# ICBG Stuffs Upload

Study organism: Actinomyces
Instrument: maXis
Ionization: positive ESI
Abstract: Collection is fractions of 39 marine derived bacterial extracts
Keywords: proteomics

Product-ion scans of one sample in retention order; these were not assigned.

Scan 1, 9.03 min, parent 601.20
158.97  70,
200.86  37,
226.95  100,
230.93  34,
265.12  35,
308.91  40,
329.25  60,
331.87  35,
444.36  38,
499.36  44,
568.89  41,
601.08  46,
601.49  43,
601.55  43

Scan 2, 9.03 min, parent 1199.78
107.97  16,
158.97  20,
200.95  16,
226.95  29,
362.93  19,
420.89  15,
430.91  32,
447.91  17,
453.17  15,
466.24  20,
634.91  15,
724.53  15,
790.48  18,
1199.78  100

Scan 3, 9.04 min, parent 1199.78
87.69  21,
106.95  21,
158.96  34,
174.94  33,
226.95  59,
311.94  21,
430.92  19,
434.88  20,
446.33  24,
453.16  22,
599.51  19,
625.80  19,
838.88  19,
1199.77  100

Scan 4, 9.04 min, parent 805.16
138.60  16,
158.96  21,
192.39  16,
226.95  100,
251.16  16,
270.65  14,
282.97  17,
329.24  24,
430.92  25,
454.62  17,
465.22  41,
466.22  19,
682.75  16,
757.59  14

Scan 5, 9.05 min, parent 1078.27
128.95  21,
158.96  33,
200.97  20,
207.45  25,
211.94  25,
226.95  100,
267.05  25,
362.93  29,
413.22  20,
565.90  21,
614.48  22,
634.86  22,
670.22  21,
1078.25  40

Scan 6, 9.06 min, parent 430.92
52.81  41,
90.98  29,
114.10  26,
136.11  34,
158.96  100,
159.96  35,
226.95  75,
232.60  30,
273.17  21,
311.28  24,
315.13  31,
361.21  34,
363.28  38,
431.28  25

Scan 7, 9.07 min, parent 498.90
60.68  19,
90.98  19,
92.43  23,
158.96  100,
170.06  20,
193.17  17,
226.95  84,
229.11  21,
230.97  23,
429.32  20,
467.31  18,
496.34  33,
496.83  18,
499.30  19

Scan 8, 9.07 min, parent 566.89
59.41  10,
113.06  10,
128.62  10,
158.96  81,
159.98  10,
162.95  11,
189.07  10,
203.07  10,
226.95  100,
228.96  10,
362.92  14,
366.92  16,
372.37  12,
563.38  11

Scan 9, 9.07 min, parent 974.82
142.35  10,
158.96  27,
161.58  12,
226.95  100,
286.19  11,
294.94  12,
311.75  13,
362.93  34,
430.92  64,
431.92  23,
498.90  24,
533.16  10,
556.87  11,
971.18  11

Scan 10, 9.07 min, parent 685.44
91.50  25,
93.64  25,
158.96  25,
181.08  25,
226.95  49,
263.14  24,
329.25  23,
491.37  24,
650.45  23,
671.51  22,
683.60  25,
685.44  100,
685.52  23,
685.65  30

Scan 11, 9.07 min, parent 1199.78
147.07  20,
226.95  67,
227.95  31,
230.11  22,
294.96  21,
369.21  28,
507.19  20,
531.41  20,
566.92  20,
787.74  21,
850.15  24,
879.20  21,
1197.01  24,
1199.77  100

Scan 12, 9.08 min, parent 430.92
45.69  21,
90.98  31,
158.96  100,
161.02  14,
179.07  26,
226.95  35,
227.95  19,
253.14  14,
289.13  16,
293.06  20,
311.30  16,
429.27  17,
431.26  16,
431.30  16
